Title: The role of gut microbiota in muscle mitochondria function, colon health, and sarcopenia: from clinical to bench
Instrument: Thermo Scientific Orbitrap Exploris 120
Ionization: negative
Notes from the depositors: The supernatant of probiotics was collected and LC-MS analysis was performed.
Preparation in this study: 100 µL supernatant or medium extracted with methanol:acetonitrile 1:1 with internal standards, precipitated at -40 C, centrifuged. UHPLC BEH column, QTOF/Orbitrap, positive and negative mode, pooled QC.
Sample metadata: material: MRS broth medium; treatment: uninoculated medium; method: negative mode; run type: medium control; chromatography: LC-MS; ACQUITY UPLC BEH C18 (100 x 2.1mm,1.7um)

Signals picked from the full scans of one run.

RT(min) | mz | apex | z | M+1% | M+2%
1.60 | 295.1 | 5.1e5 | - | - | -
1.60 | 247.0 | 3.5e5 | - | - | -
1.60 | 248.1 | 2.4e5 | - | - | -
1.60 | 275.1 | 2.4e5 | - | - | -
1.60 | 470.2 | 1.1e5 | - | - | -
1.61 | 281.1 | 1.2e6 | 1 | 14 | -
1.61 | 212.1 | 1.2e6 | - | - | -
1.61 | 283.3 | 3.7e5 | - | - | -
1.61 | 276.1 | 3.7e5 | - | - | -
1.61 | 220.0 | 2.7e5 | - | - | -
1.61 | 104.0 | 1.4e5 | - | - | -
1.62 | 191.1 | 7.4e5 | - | - | -
1.62 | 159.0 | 7.0e5 | - | - | -
1.62 | 145.0 | 3.9e5 | - | - | -
1.62 | 86.0 | 2.8e5 | - | - | -
1.62 | 512.2 | 2.3e5 | - | - | -
1.62 | 450.2 | 1.9e5 | - | - | -
1.62 | 225.1 | 1.5e5 | - | - | -
1.62 | 488.2 | 1.3e5 | - | - | -
1.63 | 137.0 | 1.6e6 | - | - | -
1.63 | 151.1 | 7.9e5 | - | - | -
1.63 | 153.0 | 7.4e5 | - | - | -
1.63 | 362.2 | 2.7e5 | 1 | 27 | -
1.63 | 393.2 | 1.0e5 | - | - | -
1.63 | 349.1 | 7.5e4 | - | - | -
1.64 | 138.0 | 1.2e6 | - | - | -
1.64 | 329.1 | 6.8e5 | - | - | -
1.64 | 341.1 | 4.0e5 | - | - | -
1.64 | 368.1 | 1.9e5 | - | - | -
1.64 | 397.1 | 1.4e5 | - | - | -
1.64 | 404.1 | 1.2e5 | - | - | -
1.65 | 288.1 | 1.6e6 | - | - | -
1.65 | 259.1 | 8.7e5 | - | - | -
1.65 | 311.1 | 8.1e5 | - | - | -
1.65 | 269.1 | 5.9e5 | - | - | -
1.65 | 400.1 | 5.7e5 | 1 | 23 | -
1.65 | 369.1 | 2.7e5 | - | - | -
1.65 | 520.3 | 1.1e5 | - | - | -
1.65 | 383.1 | 1.1e5 | - | - | -
1.65 | 502.2 | 8.6e4 | - | - | -
1.65 | 292.1 | 8.5e4 | - | - | -
1.65 | 953.5 | 7.3e4 | - | - | -
1.65 | 323.1 | 6.5e4 | - | - | -
1.65 | 382.2 | 6.0e4 | - | - | -
1.66 | 289.1 | 1.3e6 | - | - | -
1.66 | 273.1 | 9.3e5 | - | - | -
1.66 | 439.1 | 6.2e5 | - | - | -
1.66 | 378.2 | 3.1e5 | - | - | -
1.66 | 352.1 | 3.1e5 | - | - | -
1.66 | 377.1 | 2.7e5 | - | - | -
1.66 | 476.3 | 2.2e5 | - | - | -
1.66 | 390.1 | 1.1e5 | - | - | -
1.66 | 416.1 | 9.8e4 | - | - | -
1.68 | 328.2 | 9.1e5 | - | - | -
1.68 | 256.1 | 8.0e5 | - | - | -
1.68 | 122.1 | 3.7e5 | - | - | -
1.68 | 94.0 | 2.3e5 | - | - | -
1.68 | 412.2 | 1.8e5 | - | - | -
1.68 | 405.2 | 1.7e5 | - | - | -
1.68 | 387.1 | 1.0e5 | - | - | -
1.68 | 539.3 | 6.4e4 | - | - | -
1.69 | 157.0 | 1.3e6 | - | - | -
1.69 | 222.1 | 9.7e5 | - | - | -
1.69 | 441.3 | 7.5e4 | - | - | -
1.69 | 360.2 | 6.3e4 | - | - | -
1.70 | 214.1 | 1.2e6 | - | - | -
1.70 | 178.0 | 1.1e6 | - | - | -
1.70 | 346.1 | 6.8e5 | 1 | 20 | -
1.71 | 128.0 | 7.6e5 | - | - | -
1.71 | 313.1 | 6.3e5 | - | - | -
1.71 | 156.1 | 4.3e5 | - | - | -
1.71 | 315.1 | 3.1e5 | - | - | -
1.71 | 150.1 | 2.8e5 | - | - | -
1.71 | 442.2 | 1.7e5 | - | - | -
1.71 | 332.1 | 8.7e4 | - | - | -
1.71 | 146.0 | 8.6e4 | - | - | -
1.71 | 478.2 | 8.5e4 | - | - | -
1.71 | 408.2 | 5.4e4 | - | - | -
1.72 | 527.3 | 9.6e5 | 1 | 34 | -
1.72 | 224.0 | 9.3e5 | - | - | -
1.72 | 188.0 | 8.4e5 | - | - | -
1.72 | 274.1 | 3.1e5 | - | - | -
1.72 | 399.2 | 2.3e5 | - | - | -
1.72 | 322.1 | 2.1e5 | - | - | -
1.72 | 407.2 | 1.1e5 | - | - | -
1.72 | 308.1 | 1.1e5 | - | - | -
1.72 | 522.3 | 7.1e4 | - | - | -
1.73 | 325.2 | 6.2e5 | - | - | -
1.73 | 246.1 | 6.0e5 | - | - | -
1.73 | 477.3 | 3.6e5 | 1 | 26 | -
1.73 | 510.3 | 2.3e5 | - | - | -
1.73 | 484.3 | 9.8e4 | - | - | -
1.73 | 487.2 | 7.8e4 | - | - | -
1.74 | 181.1 | 9.7e5 | - | - | -
1.74 | 421.2 | 4.7e5 | 1 | 30 | -
1.74 | 415.1 | 3.9e5 | - | - | -
1.74 | 223.1 | 2.7e5 | - | - | -
1.74 | 74.0 | 1.8e5 | - | - | -
1.74 | 392.2 | 1.1e5 | - | - | -
1.74 | 509.3 | 7.2e4 | - | - | -
1.75 | 162.0 | 1.4e6 | - | - | -
1.75 | 295.1 | 6.3e5 | - | - | -
1.75 | 195.1 | 2.4e5 | - | - | -
1.76 | 85.0 | 1.0e6 | - | - | -
1.76 | 268.1 | 4.3e5 | - | - | -
1.76 | 155.0 | 3.4e5 | - | - | -
1.76 | 142.0 | 3.3e5 | - | - | -
1.76 | 307.1 | 2.7e5 | - | - | -
1.76 | 211.0 | 2.1e5 | - | - | -
1.76 | 479.3 | 1.1e5 | - | - | -
1.76 | 396.1 | 1.1e5 | - | - | -
1.76 | 518.2 | 8.4e4 | - | - | -
1.77 | 250.1 | 1.6e6 | - | - | -
1.77 | 190.1 | 1.2e6 | - | - | -
1.77 | 227.0 | 7.3e5 | - | - | -
1.77 | 345.1 | 3.2e5 | - | - | -
1.77 | 394.1 | 1.3e5 | - | - | -
1.77 | 395.2 | 1.2e5 | - | - | -
1.77 | 375.2 | 9.8e4 | - | - | -
1.77 | 428.2 | 6.2e4 | - | - | -
1.79 | 240.1 | 1.1e6 | - | - | -
1.79 | 221.1 | 7.5e5 | - | - | -
1.79 | 534.3 | 3.3e5 | - | - | -
1.79 | 554.3 | 2.5e5 | - | - | -
1.79 | 420.1 | 1.6e5 | - | - | -
1.79 | 373.2 | 9.4e4 | - | - | -
1.79 | 430.2 | 8.9e4 | - | - | -
1.79 | 323.1 | 8.2e4 | - | - | -
1.80 | 255.2 | 7.5e5 | - | - | -
1.80 | 336.1 | 5.6e5 | - | - | -
1.80 | 449.2 | 4.3e5 | 1 | 24 | -
1.80 | 402.3 | 2.9e5 | - | - | -
1.80 | 72.0 | 2.2e5 | - | - | -
1.80 | 507.3 | 1.5e5 | - | - | -
1.80 | 517.2 | 1.4e5 | - | - | -
1.80 | 487.4 | 1.3e5 | - | - | -
1.80 | 529.3 | 1.2e5 | - | - | -
1.80 | 470.2 | 1.1e5 | - | - | -
1.80 | 530.2 | 9.1e4 | - | - | -
1.81 | 108.0 | 1.8e6 | - | - | -
1.81 | 138.1 | 1.4e6 | - | - | -
1.81 | 443.2 | 1.2e6 | 1 | 39 | -
1.81 | 210.1 | 1.1e6 | - | - | -
1.81 | 280.1 | 8.7e5 | - | - | -
1.81 | 230.1 | 8.2e5 | - | - | -
1.81 | 545.2 | 7.8e5 | 1 | 26 | -
1.81 | 175.0 | 7.2e5 | - | - | -
1.81 | 97.0 | 2.8e5 | - | - | -
1.81 | 252.1 | 2.7e5 | - | - | -
1.81 | 448.2 | 2.6e5 | - | - | -
1.81 | 468.2 | 2.5e5 | - | - | -
1.81 | 406.2 | 2.2e5 | - | - | -
1.81 | 314.1 | 1.7e5 | - | - | -
1.81 | 387.1 | 1.4e5 | - | - | -
1.81 | 368.2 | 1.4e5 | - | - | -
1.81 | 349.1 | 9.8e4 | - | - | -
1.81 | 473.2 | 9.0e4 | - | - | -
1.81 | 120.0 | 7.2e4 | - | - | -
1.82 | 525.3 | 1.1e6 | 1 | 27 | -
1.82 | 324.1 | 9.2e5 | - | - | -
1.82 | 73.0 | 8.0e5 | - | - | -
1.82 | 83.0 | 6.1e5 | - | - | -
1.82 | 464.1 | 5.5e5 | - | - | -
1.82 | 302.1 | 5.1e5 | - | - | -
1.82 | 435.2 | 1.7e5 | - | - | -
1.82 | 403.1 | 1.4e5 | - | - | -
1.83 | 317.1 | 1.4e6 | - | - | -
1.83 | 426.1 | 5.7e5 | - | - | -
1.83 | 220.1 | 4.3e5 | - | - | -
1.83 | 469.1 | 3.5e5 | - | - | -
1.83 | 205.1 | 1.9e5 | - | - | -
1.83 | 482.2 | 1.6e5 | - | - | -
1.83 | 447.2 | 1.2e5 | - | - | -
1.83 | 453.2 | 9.3e4 | - | - | -
1.83 | 543.3 | 8.0e4 | - | - | -
1.84 | 316.2 | 1.5e6 | 1 | 20 | -
1.84 | 367.1 | 1.3e6 | 1 | 15 | -
1.84 | 119.0 | 1.2e6 | - | - | -
1.84 | 217.0 | 7.9e5 | - | - | -
1.84 | 465.2 | 7.5e5 | - | - | -
1.84 | 366.1 | 4.9e5 | - | - | -
1.84 | 319.1 | 4.5e5 | - | - | -
1.84 | 344.1 | 3.9e5 | - | - | -
1.84 | 163.0 | 3.1e5 | - | - | -
1.84 | 335.1 | 2.3e5 | - | - | -
1.84 | 458.2 | 1.9e5 | - | - | -
1.84 | 598.3 | 1.4e5 | - | - | -
1.85 | 363.1 | 1.8e6 | - | - | -
1.85 | 149.0 | 6.9e5 | - | - | -
1.85 | 84.0 | 6.5e5 | - | - | -
1.85 | 388.2 | 5.8e5 | 1 | 26 | -
1.85 | 110.0 | 5.7e5 | - | - | -
1.85 | 265.1 | 4.7e5 | - | - | -
1.85 | 380.1 | 4.6e5 | - | - | -
1.85 | 206.0 | 4.6e5 | - | - | -
1.85 | 496.2 | 3.7e5 | 1 | 40 | -
1.85 | 139.1 | 3.6e5 | - | - | -
1.85 | 483.2 | 1.8e5 | - | - | -
1.85 | 284.3 | 1.1e5 | - | - | -
1.85 | 146.0 | 7.0e4 | - | - | -
1.86 | 203.1 | 1.2e6 | 1 | 16 | -
1.86 | 216.1 | 8.1e5 | - | - | -
1.86 | 411.1 | 7.6e5 | - | - | -
1.86 | 513.2 | 2.8e5 | - | - | -
1.86 | 508.3 | 1.5e5 | - | - | -
1.86 | 322.2 | 1.4e5 | - | - | -
1.87 | 477.2 | 5.7e5 | - | - | -
1.87 | 166.1 | 4.5e5 | - | - | -
1.87 | 454.2 | 4.3e5 | - | - | -
1.87 | 289.1 | 4.1e5 | - | - | -
1.87 | 331.1 | 3.0e5 | - | - | -
1.87 | 374.2 | 2.0e5 | - | - | -
1.87 | 383.1 | 1.9e5 | - | - | -
1.87 | 467.2 | 1.2e5 | - | - | -
1.87 | 371.2 | 1.2e5 | - | - | -
1.87 | 416.1 | 8.1e4 | - | - | -
1.89 | 306.1 | 1.7e6 | - | - | -
1.89 | 245.1 | 1.6e6 | - | - | -
1.89 | 246.1 | 1.6e6 | - | - | -
1.89 | 254.1 | 6.0e5 | - | - | -
1.89 | 431.1 | 3.2e5 | - | - | -
1.89 | 312.2 | 2.8e5 | - | - | -
1.89 | 425.2 | 2.7e5 | - | - | -
1.89 | 308.1 | 2.6e5 | - | - | -
1.89 | 333.1 | 1.7e5 | - | - | -
1.89 | 536.2 | 1.1e5 | - | - | -
1.90 | 328.2 | 1.5e6 | 1 | 19 | -
1.90 | 372.1 | 9.0e5 | - | - | -
1.90 | 189.0 | 4.2e5 | - | - | -
1.90 | 310.1 | 4.1e5 | - | - | -
1.90 | 427.1 | 2.8e5 | - | - | -
1.90 | 472.2 | 2.4e5 | - | - | -
1.90 | 275.0 | 2.1e5 | - | - | -
1.90 | 297.1 | 2.0e5 | - | - | -
1.91 | 364.1 | 7.1e5 | - | - | -
1.91 | 384.1 | 6.8e5 | - | - | -
1.91 | 506.3 | 5.5e5 | 1 | 33 | -
1.91 | 514.3 | 4.7e5 | - | - | -
1.91 | 300.1 | 4.0e5 | - | - | -
1.91 | 413.1 | 4.0e5 | - | - | -
1.91 | 539.2 | 2.8e5 | - | - | -
1.91 | 223.1 | 2.7e5 | - | - | -
1.91 | 528.3 | 1.7e5 | - | - | -
1.91 | 669.4 | 1.7e5 | - | - | -
1.91 | 462.1 | 1.4e5 | - | - | -
1.91 | 492.2 | 1.2e5 | - | - | -
1.91 | 334.1 | 8.9e4 | - | - | -
1.91 | 436.2 | 7.8e4 | - | - | -
1.92 | 271.1 | 1.6e6 | - | - | -
1.92 | 198.1 | 1.2e6 | - | - | -
1.92 | 382.1 | 1.1e6 | - | - | -
1.92 | 327.1 | 9.9e5 | - | - | -
1.92 | 376.1 | 9.6e5 | - | - | -
1.92 | 147.0 | 9.3e5 | - | - | -
1.92 | 412.1 | 3.8e5 | 1 | 40 | -
1.92 | 474.1 | 2.9e5 | 1 | 23 | -
1.92 | 527.2 | 2.7e5 | - | - | -
1.92 | 505.2 | 2.7e5 | - | - | -
1.92 | 433.2 | 1.8e5 | - | - | -
1.92 | 555.1 | 1.4e5 | - | - | -
1.92 | 427.3 | 1.2e5 | - | - | -
1.92 | 488.1 | 9.0e4 | - | - | -
1.92 | 404.2 | 8.3e4 | - | - | -
1.93 | 378.1 | 1.2e6 | 1 | 14 | -
1.93 | 188.1 | 1.1e6 | - | - | -
1.93 | 393.0 | 1.0e6 | - | - | -
1.93 | 354.2 | 1.0e6 | - | - | -
1.93 | 262.0 | 9.0e5 | - | - | -
1.93 | 235.0 | 8.5e5 | - | - | -
1.93 | 577.1 | 7.1e5 | 1 | 25 | -
1.93 | 298.1 | 7.1e5 | - | - | -
1.93 | 296.1 | 6.6e5 | - | - | -
1.93 | 532.3 | 5.6e5 | - | - | -
1.93 | 362.1 | 5.1e5 | - | - | -
1.93 | 96.0 | 2.6e5 | - | - | -
1.93 | 347.1 | 2.0e5 | - | - | -
1.93 | 399.1 | 2.0e5 | - | - | -
1.93 | 593.1 | 1.9e5 | - | - | -
1.93 | 500.2 | 9.8e4 | - | - | -
1.94 | 153.0 | 1.4e6 | - | - | -
1.94 | 151.0 | 5.6e5 | - | - | -
1.94 | 152.0 | 4.1e5 | - | - | -
1.94 | 109.0 | 3.6e5 | - | - | -
1.94 | 156.0 | 3.2e5 | - | - | -
1.94 | 321.1 | 2.8e5 | - | - | -
1.94 | 446.2 | 2.6e5 | - | - | -
1.94 | 492.3 | 2.3e5 | - | - | -
1.94 | 466.2 | 1.9e5 | - | - | -
1.94 | 493.2 | 1.8e5 | - | - | -
1.94 | 556.3 | 1.7e5 | - | - | -
1.94 | 480.2 | 1.4e5 | - | - | -
1.94 | 777.1 | 1.1e5 | - | - | -
1.94 | 550.3 | 8.5e4 | - | - | -
1.95 | 477.3 | 7.9e4 | - | - | -
1.95 | 645.2 | 5.9e4 | - | - | -
1.96 | 332.1 | 6.4e5 | - | - | -
1.96 | 388.2 | 6.2e5 | 1 | 28 | -
1.96 | 244.1 | 4.1e5 | - | - | -
1.96 | 501.1 | 4.0e5 | 1 | 33 | -
1.96 | 629.2 | 3.6e5 | 1 | 29 | -
1.96 | 397.0 | 2.8e5 | - | - | -
1.96 | 294.1 | 2.8e5 | - | - | -
1.96 | 107.1 | 2.5e5 | - | - | -
1.96 | 127.0 | 2.2e5 | - | - | -
1.96 | 566.2 | 1.9e5 | - | - | -
1.96 | 428.2 | 1.7e5 | - | - | -
1.96 | 465.2 | 1.0e5 | - | - | -
1.96 | 106.0 | 9.2e4 | - | - | -
1.96 | 553.3 | 8.7e4 | - | - | -
1.96 | 530.2 | 8.5e4 | - | - | -
1.97 | 409.2 | 1.2e6 | 1 | 23 | -
1.97 | 247.1 | 1.0e6 | 1 | 17 | -
1.97 | 407.2 | 9.6e5 | 1 | 16 | -
1.97 | 445.2 | 5.0e5 | - | - | -
1.97 | 348.2 | 4.5e5 | 1 | 29 | -
1.97 | 350.2 | 3.1e5 | - | - | -
1.97 | 392.2 | 2.9e5 | - | - | -
1.97 | 511.3 | 2.8e5 | - | - | -
1.97 | 323.1 | 2.4e5 | - | - | -
1.97 | 681.3 | 2.1e5 | - | - | -
1.97 | 439.3 | 1.7e5 | - | - | -
1.97 | 552.3 | 1.3e5 | - | - | -
1.97 | 526.2 | 1.3e5 | - | - | -
1.97 | 768.5 | 8.0e4 | - | - | -
1.97 | 385.1 | 6.9e4 | - | - | -
1.98 | 459.3 | 1.4e6 | 1 | 25 | -
1.98 | 481.3 | 1.1e6 | 1 | 25 | -
1.98 | 236.1 | 7.3e5 | - | - | -
1.98 | 307.1 | 5.7e5 | - | - | -
1.98 | 398.1 | 4.2e5 | - | - | -
1.98 | 251.1 | 3.9e5 | - | - | -
1.98 | 437.2 | 2.9e5 | - | - | -
1.98 | 485.1 | 2.3e5 | - | - | -
1.98 | 218.1 | 2.2e5 | - | - | -
1.98 | 370.1 | 2.1e5 | - | - | -
1.98 | 337.2 | 2.0e5 | - | - | -
1.98 | 336.2 | 1.9e5 | - | - | -
1.98 | 497.3 | 1.4e5 | - | - | -
1.98 | 496.2 | 1.3e5 | - | - | -
1.98 | 563.3 | 8.3e4 | - | - | -
2.00 | 174.0 | 1.1e6 | 1 | 11 | -
2.00 | 241.1 | 7.8e5 | - | - | -
2.00 | 192.1 | 6.2e5 | - | - | -
2.00 | 374.2 | 4.6e5 | - | - | -
2.00 | 224.2 | 1.0e5 | - | - | -
2.00 | 139.1 | 6.7e4 | - | - | -
2.01 | 202.1 | 6.8e5 | - | - | -
2.01 | 463.2 | 3.0e5 | - | - | -
2.01 | 586.4 | 2.1e5 | 1 | 58 | -
2.01 | 345.1 | 2.0e5 | 1 | 23 | -
2.01 | 393.2 | 1.1e5 | - | - | -
2.01 | 405.2 | 8.0e4 | - | - | -
2.02 | 302.2 | 1.5e6 | 1 | 25 | -
2.02 | 186.1 | 6.8e5 | - | - | -
2.02 | 444.2 | 2.9e5 | - | - | -
2.02 | 138.1 | 2.1e5 | - | - | -
2.02 | 118.0 | 1.1e5 | - | - | -
2.02 | 631.3 | 1.0e5 | - | - | -
2.02 | 516.3 | 8.2e4 | - | - | -
2.03 | 453.3 | 9.1e5 | 1 | 22 | 5
2.03 | 285.1 | 4.7e5 | - | - | -
2.03 | 334.2 | 2.8e5 | - | - | -
2.03 | 232.1 | 2.7e5 | - | - | -
2.03 | 280.1 | 2.7e5 | - | - | -
2.03 | 225.1 | 2.2e5 | - | - | -
2.03 | 522.3 | 1.9e5 | 1 | 34 | -
2.03 | 489.2 | 1.1e5 | - | - | -
2.03 | 176.1 | 1.1e5 | - | - | -
2.03 | 435.2 | 4.6e4 | - | - | -
2.03 | 104.0 | 4.4e4 | - | - | -
2.04 | 161.0 | 1.1e6 | - | - | -
2.04 | 532.3 | 9.6e5 | 1 | 23 | -
2.04 | 214.1 | 8.1e5 | - | - | -
2.04 | 584.4 | 1.9e5 | 1 | 26 | -
2.04 | 306.1 | 1.8e5 | - | - | -
2.04 | 373.1 | 1.6e5 | - | - | -
2.04 | 554.2 | 1.5e5 | 1 | 23 | -
2.04 | 320.1 | 1.5e5 | - | - | -
2.04 | 205.1 | 8.5e4 | - | - | -
2.04 | 383.2 | 7.7e4 | - | - | -
2.04 | 512.2 | 7.7e4 | - | - | -
2.04 | 1059.6 | 7.2e4 | - | - | -
2.04 | 1015.6 | 6.6e4 | - | - | -
2.04 | 292.1 | 5.1e4 | - | - | -
2.04 | 93.0 | 4.7e4 | - | - | -
2.05 | 390.2 | 8.2e5 | 1 | 21 | -
2.05 | 417.2 | 6.4e5 | 1 | 21 | -
2.05 | 376.2 | 2.5e5 | - | - | -
2.05 | 709.4 | 1.3e5 | - | - | -
2.05 | 360.1 | 5.3e4 | - | - | -
2.05 | 461.1 | 4.1e4 | - | - | -
2.06 | 379.1 | 1.1e6 | 1 | 4 | -
2.06 | 213.1 | 9.4e5 | - | - | -
2.06 | 123.1 | 2.1e5 | - | - | -
2.06 | 165.1 | 2.1e5 | - | - | -
2.06 | 252.1 | 2.0e5 | - | - | -
2.06 | 380.1 | 1.5e5 | - | - | -
2.06 | 94.0 | 6.6e4 | - | - | -
2.06 | 72.0 | 6.1e4 | - | - | -
2.06 | 396.2 | 4.4e4 | - | - | -
